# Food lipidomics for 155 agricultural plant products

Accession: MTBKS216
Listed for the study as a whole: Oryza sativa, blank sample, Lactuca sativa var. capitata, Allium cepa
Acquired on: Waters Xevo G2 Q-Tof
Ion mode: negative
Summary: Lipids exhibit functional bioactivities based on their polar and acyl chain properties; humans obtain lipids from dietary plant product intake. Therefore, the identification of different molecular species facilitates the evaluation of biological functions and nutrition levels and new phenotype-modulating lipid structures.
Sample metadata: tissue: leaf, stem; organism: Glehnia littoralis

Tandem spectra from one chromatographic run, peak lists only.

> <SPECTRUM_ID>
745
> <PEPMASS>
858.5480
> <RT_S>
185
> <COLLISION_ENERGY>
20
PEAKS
[826.574,3]
[826.520,3]
[825.555,29]
[824.673,4]
[824.539,100]
[545.328,5]
[481.296,2]
[476.269,3]
[365.285,4]
[349.262,4]
[348.270,8]
[347.257,65]
[341.218,3]
[280.242,7]
[279.230,23]
[268.213,6]
[218.940,8]
[214.045,2]
[183.139,3]
[140.012,3]
END

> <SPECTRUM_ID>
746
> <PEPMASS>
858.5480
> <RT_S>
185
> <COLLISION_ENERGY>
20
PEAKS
[858.557,6]
[826.551,2]
[825.556,33]
[824.553,100]
[810.403,8]
[799.506,2]
[770.455,4]
[628.415,5]
[476.278,3]
[366.278,5]
[365.275,4]
[365.253,3]
[348.270,7]
[347.262,55]
[347.234,42]
[293.176,3]
[279.236,31]
[260.227,2]
[185.159,4]
END

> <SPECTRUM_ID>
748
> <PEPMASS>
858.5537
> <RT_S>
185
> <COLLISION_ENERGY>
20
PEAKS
[858.559,20]
[826.546,26]
[825.554,66]
[824.542,100]
[772.496,8]
[562.319,3]
[544.301,4]
[477.285,5]
[476.281,7]
[476.251,3]
[444.275,6]
[394.726,4]
[366.266,4]
[365.440,9]
[365.395,32]
[365.267,21]
[353.072,5]
[348.260,19]
[347.260,82]
[329.245,3]
[304.296,3]
[294.190,3]
[280.241,5]
[279.234,51]
[279.167,10]
[237.048,4]
[185.152,2]
[100.932,2]
END

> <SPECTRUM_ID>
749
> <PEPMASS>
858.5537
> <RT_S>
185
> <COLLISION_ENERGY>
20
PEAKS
[827.548,3]
[826.553,10]
[825.536,55]
[824.547,100]
[617.949,3]
[563.325,3]
[562.256,4]
[478.297,4]
[477.279,5]
[366.276,7]
[365.447,18]
[365.272,19]
[349.251,10]
[348.913,7]
[348.287,4]
[348.258,18]
[347.258,93]
[347.153,3]
[283.761,3]
[280.227,10]
[280.172,5]
[279.234,47]
[269.780,3]
[229.929,3]
[226.780,4]
[214.059,4]
[192.818,5]
[140.012,22]
END

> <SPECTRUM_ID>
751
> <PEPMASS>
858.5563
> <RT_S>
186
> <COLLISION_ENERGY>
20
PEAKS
[826.605,4]
[826.553,20]
[826.053,6]
[825.537,99]
[824.548,100]
[780.561,2]
[770.463,3]
[683.585,3]
[562.341,10]
[544.327,4]
[530.292,8]
[476.290,12]
[459.284,13]
[367.075,4]
[366.266,13]
[365.267,31]
[354.383,2]
[348.267,56]
[347.739,2]
[347.260,85]
[346.243,2]
[345.108,3]
[311.185,6]
[280.242,23]
[279.236,38]
[279.213,8]
[267.195,6]
[185.153,4]
END

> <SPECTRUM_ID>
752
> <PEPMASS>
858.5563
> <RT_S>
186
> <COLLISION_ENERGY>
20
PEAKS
[827.579,19]
[826.575,20]
[825.541,93]
[825.341,4]
[824.550,65]
[824.459,5]
[799.520,3]
[781.509,3]
[780.520,19]
[506.310,4]
[476.286,7]
[367.268,5]
[366.282,5]
[365.279,43]
[365.240,4]
[349.248,2]
[348.287,4]
[347.255,49]
[336.152,2]
[304.278,2]
[287.234,4]
[281.268,6]
[281.239,13]
[280.238,9]
[279.241,100]
[279.116,3]
[267.196,3]
[225.179,2]
END

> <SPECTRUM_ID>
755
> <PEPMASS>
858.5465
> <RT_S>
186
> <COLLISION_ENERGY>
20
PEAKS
[858.544,11]
[828.275,5]
[826.534,11]
[825.542,39]
[824.544,100]
[798.519,2]
[773.420,5]
[770.434,2]
[696.019,39]
[688.122,3]
[483.056,4]
[458.413,7]
[392.396,3]
[366.287,3]
[365.279,27]
[365.238,3]
[349.270,7]
[348.263,21]
[347.292,12]
[347.262,51]
[281.237,9]
[281.212,3]
[280.259,14]
[280.230,2]
[279.231,45]
[271.925,3]
[196.045,3]
[114.130,4]
END

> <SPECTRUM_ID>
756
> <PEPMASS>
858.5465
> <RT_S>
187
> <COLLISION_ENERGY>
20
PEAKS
[827.608,2]
[826.590,5]
[826.546,12]
[825.556,41]
[824.546,100]
[790.398,3]
[770.604,2]
[770.453,3]
[715.462,2]
[476.298,3]
[404.051,7]
[367.275,3]
[366.271,8]
[365.277,10]
[349.267,6]
[348.283,3]
[348.259,8]
[347.262,66]
[321.208,2]
[307.232,9]
[303.264,3]
[280.228,7]
[279.245,36]
[279.228,27]
[214.055,4]
[122.007,2]
END

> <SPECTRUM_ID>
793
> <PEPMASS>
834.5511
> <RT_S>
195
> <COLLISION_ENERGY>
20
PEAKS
[834.545,10]
[803.549,10]
[802.550,11]
[801.562,61]
[800.543,100]
[746.463,8]
[584.252,23]
[559.252,9]
[545.300,4]
[505.297,4]
[481.389,5]
[452.304,5]
[439.703,4]
[434.288,7]
[383.271,5]
[366.237,4]
[365.277,15]
[354.031,5]
[351.050,4]
[348.271,12]
[347.258,65]
[347.216,4]
[293.213,5]
[256.240,7]
[255.235,15]
[255.207,11]
[225.006,6]
[196.039,12]
END

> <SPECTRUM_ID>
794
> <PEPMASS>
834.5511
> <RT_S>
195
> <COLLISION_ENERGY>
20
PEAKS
[815.515,4]
[803.545,4]
[801.548,62]
[800.552,100]
[747.449,2]
[746.434,2]
[590.397,6]
[559.396,2]
[559.260,44]
[544.305,4]
[508.371,5]
[454.287,3]
[453.285,2]
[452.268,8]
[400.269,4]
[396.343,6]
[366.268,4]
[365.277,5]
[348.265,32]
[347.261,93]
[281.033,7]
[267.197,6]
[256.248,8]
[255.233,71]
[225.005,22]
[196.042,5]
[164.982,2]
[125.026,9]
END

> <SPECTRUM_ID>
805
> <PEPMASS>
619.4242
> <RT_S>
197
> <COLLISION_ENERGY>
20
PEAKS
[523.389,78]
[336.942,100]
[184.088,67]
[167.588,74]
[122.283,85]
[100.390,74]
END

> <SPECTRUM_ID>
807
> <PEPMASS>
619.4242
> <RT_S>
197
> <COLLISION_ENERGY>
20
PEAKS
[362.294,92]
[271.060,92]
[158.978,100]
END

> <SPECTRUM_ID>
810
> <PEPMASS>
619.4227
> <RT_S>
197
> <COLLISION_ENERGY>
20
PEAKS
[619.413,100]
[599.363,36]
[584.486,57]
[478.184,23]
END

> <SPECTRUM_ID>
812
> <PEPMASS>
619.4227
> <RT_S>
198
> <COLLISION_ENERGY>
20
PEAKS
[572.244,29]
[511.268,100]
END

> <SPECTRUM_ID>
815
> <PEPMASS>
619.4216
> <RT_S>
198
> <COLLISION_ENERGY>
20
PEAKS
[175.765,19]
[147.001,27]
[139.085,18]
[101.019,100]
END

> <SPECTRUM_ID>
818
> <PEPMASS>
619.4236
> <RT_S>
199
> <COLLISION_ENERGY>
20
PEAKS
[183.143,100]
[178.925,82]
[100.251,63]
END

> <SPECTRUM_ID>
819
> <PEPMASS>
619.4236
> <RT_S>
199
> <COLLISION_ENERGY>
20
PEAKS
[472.966,100]
[436.269,24]
[244.464,25]
END

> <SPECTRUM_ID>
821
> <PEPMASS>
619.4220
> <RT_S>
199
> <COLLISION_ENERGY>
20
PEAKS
[164.908,100]
[118.648,67]
[114.204,43]
END

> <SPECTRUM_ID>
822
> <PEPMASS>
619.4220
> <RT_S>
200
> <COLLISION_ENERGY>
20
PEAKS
[604.352,100]
[213.275,35]
[213.225,90]
END

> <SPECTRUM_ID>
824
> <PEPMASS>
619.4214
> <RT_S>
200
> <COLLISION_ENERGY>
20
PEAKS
[619.426,89]
[576.872,100]
[200.886,54]
[158.978,54]
END

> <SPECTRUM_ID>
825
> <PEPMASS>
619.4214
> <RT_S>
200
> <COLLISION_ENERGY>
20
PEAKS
[512.279,81]
[401.948,72]
[359.131,94]
[255.244,56]
[213.966,100]
[212.896,75]
END

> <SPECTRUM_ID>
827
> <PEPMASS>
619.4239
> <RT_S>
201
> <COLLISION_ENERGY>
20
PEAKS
[584.366,15]
[304.884,32]
[256.246,100]
[146.500,15]
[118.476,13]
END

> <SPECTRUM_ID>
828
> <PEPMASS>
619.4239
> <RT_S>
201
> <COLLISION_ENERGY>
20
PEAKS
[227.438,100]
END

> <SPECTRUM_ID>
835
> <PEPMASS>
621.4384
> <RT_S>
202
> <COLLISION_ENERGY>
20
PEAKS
[554.213,100]
[329.147,33]
END

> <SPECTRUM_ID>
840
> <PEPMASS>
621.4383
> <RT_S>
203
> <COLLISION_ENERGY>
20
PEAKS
[621.445,100]
[527.270,57]
END

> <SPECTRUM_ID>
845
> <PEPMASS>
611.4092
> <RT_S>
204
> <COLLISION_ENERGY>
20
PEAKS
[231.977,26]
[159.449,100]
[146.025,29]
END

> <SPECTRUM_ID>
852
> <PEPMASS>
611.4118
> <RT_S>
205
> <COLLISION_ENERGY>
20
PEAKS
[247.107,100]
[196.030,54]
[190.739,76]
END

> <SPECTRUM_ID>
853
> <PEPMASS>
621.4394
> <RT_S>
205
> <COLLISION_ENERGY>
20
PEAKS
[105.281,100]
END

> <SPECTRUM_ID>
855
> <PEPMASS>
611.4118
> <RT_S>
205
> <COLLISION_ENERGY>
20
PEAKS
[476.353,82]
[427.215,100]
END

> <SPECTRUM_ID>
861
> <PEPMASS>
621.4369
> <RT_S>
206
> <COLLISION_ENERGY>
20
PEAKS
[137.366,100]
END

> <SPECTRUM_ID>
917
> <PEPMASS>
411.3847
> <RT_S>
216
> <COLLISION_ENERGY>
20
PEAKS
[411.381,100]
[409.367,4]
[393.361,5]
[391.377,4]
[367.867,6]
[279.236,2]
END

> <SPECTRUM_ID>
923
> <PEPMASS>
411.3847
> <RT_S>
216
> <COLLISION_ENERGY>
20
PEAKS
[411.383,100]
[365.403,5]
END

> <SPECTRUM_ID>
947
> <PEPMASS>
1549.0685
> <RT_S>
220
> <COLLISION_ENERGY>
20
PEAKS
[1549.076,2]
[819.511,2]
[818.515,30]
[817.513,100]
END

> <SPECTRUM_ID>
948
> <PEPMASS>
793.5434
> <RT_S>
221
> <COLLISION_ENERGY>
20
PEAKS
[777.563,8]
[748.497,18]
[730.576,49]
[513.332,9]
[376.750,8]
[278.224,27]
[277.215,100]
[251.206,44]
[251.184,10]
[250.179,11]
[234.241,18]
[227.113,9]
END

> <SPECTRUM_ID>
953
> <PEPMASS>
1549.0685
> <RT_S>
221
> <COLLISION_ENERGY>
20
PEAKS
[819.536,2]
[818.521,32]
[817.509,100]
END

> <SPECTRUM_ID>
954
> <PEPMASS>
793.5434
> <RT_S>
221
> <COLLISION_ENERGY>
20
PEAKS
[793.549,33]
[747.507,8]
[513.804,7]
[513.313,13]
[279.229,38]
[278.223,37]
[278.196,14]
[277.224,100]
[277.206,70]
[252.214,8]
[251.211,20]
[251.180,15]
[249.205,19]
[158.060,20]
[157.040,52]
[147.037,7]
END

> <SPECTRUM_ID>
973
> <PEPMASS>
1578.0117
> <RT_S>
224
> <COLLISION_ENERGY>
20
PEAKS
[1578.007,5]
[834.514,30]
[833.517,100]
END

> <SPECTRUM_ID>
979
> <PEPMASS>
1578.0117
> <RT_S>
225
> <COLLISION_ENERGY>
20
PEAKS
[1578.005,7]
[834.524,33]
[833.795,6]
[833.520,100]
END

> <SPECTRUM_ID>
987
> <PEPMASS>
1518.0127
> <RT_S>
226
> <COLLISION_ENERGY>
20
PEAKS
[745.487,8]
[744.492,22]
[743.491,100]
[508.266,3]
[507.277,10]
END

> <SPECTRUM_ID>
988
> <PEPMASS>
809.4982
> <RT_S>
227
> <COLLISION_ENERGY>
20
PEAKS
[766.464,42]
[743.474,91]
[585.285,67]
[507.228,100]
[484.266,51]
[277.218,88]
[263.204,98]
[255.146,58]
[192.900,58]
[176.086,51]
END

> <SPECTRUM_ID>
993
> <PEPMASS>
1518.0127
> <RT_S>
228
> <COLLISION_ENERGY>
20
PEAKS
[1518.033,3]
[1405.027,3]
[745.637,2]
[745.513,58]
[745.447,10]
[744.541,10]
[744.490,25]
[743.685,3]
[743.463,100]
[738.531,3]
[736.510,3]
[507.280,9]
[484.286,2]
[465.460,2]
[280.219,5]
[279.237,11]
[165.363,5]
END

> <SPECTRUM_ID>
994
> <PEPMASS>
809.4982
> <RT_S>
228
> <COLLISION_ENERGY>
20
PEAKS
[809.498,100]
[743.467,11]
[714.511,10]
[277.217,14]
[255.245,17]
[253.231,14]
[191.067,16]
END

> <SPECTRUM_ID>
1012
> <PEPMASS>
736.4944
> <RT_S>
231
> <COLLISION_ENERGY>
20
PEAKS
[704.752,2]
[280.238,11]
[279.287,3]
[279.236,100]
[277.216,48]
[196.026,3]
END

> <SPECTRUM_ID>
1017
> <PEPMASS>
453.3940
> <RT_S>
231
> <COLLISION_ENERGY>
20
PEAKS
[453.399,90]
[435.383,47]
[393.394,33]
[392.407,74]
[391.398,100]
[337.900,5]
END

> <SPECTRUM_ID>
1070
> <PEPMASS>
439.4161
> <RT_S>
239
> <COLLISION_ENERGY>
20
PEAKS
[439.416,100]
[393.424,10]
END

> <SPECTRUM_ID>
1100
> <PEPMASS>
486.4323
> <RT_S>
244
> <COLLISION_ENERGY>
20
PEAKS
[486.430,100]
[401.141,1]
[368.396,1]
[367.378,6]
[366.368,14]
[158.940,1]
[119.051,1]
[106.044,2]
END

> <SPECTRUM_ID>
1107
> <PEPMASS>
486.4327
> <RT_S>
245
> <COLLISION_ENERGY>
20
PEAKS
[486.431,100]
[484.432,1]
[472.352,1]
[368.394,1]
[367.377,11]
[366.376,24]
[348.336,1]
[345.758,1]
[158.138,2]
[136.078,2]
[119.049,2]
[106.041,3]
END

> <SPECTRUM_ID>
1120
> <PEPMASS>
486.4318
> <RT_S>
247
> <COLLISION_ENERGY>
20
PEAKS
[486.432,100]
[438.852,1]
[424.156,1]
[414.725,1]
[367.383,4]
[366.369,24]
[344.259,1]
[318.214,3]
[247.124,1]
[136.079,1]
[119.053,1]
[106.036,1]
END

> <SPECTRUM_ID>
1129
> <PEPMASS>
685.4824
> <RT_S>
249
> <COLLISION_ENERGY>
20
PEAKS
[685.481,19]
[680.633,3]
[451.285,6]
[423.245,2]
[406.223,2]
[405.206,3]
[281.255,3]
[280.233,11]
[279.237,100]
[279.206,7]
[277.235,5]
[255.259,4]
[255.231,46]
[253.220,3]
[149.001,2]
[110.980,2]
END

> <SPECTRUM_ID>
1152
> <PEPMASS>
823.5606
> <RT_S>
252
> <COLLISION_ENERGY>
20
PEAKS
[823.549,6]
[806.301,3]
[766.548,10]
[282.247,4]
[281.259,3]
[280.238,16]
[280.203,2]
[279.243,100]
[278.214,2]
[253.087,5]
[157.810,3]
END

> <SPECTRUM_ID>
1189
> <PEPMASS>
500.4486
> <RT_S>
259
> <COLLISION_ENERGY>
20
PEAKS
[500.451,100]
[381.470,2]
[381.392,10]
[380.395,10]
[164.085,1]
[106.041,3]
END
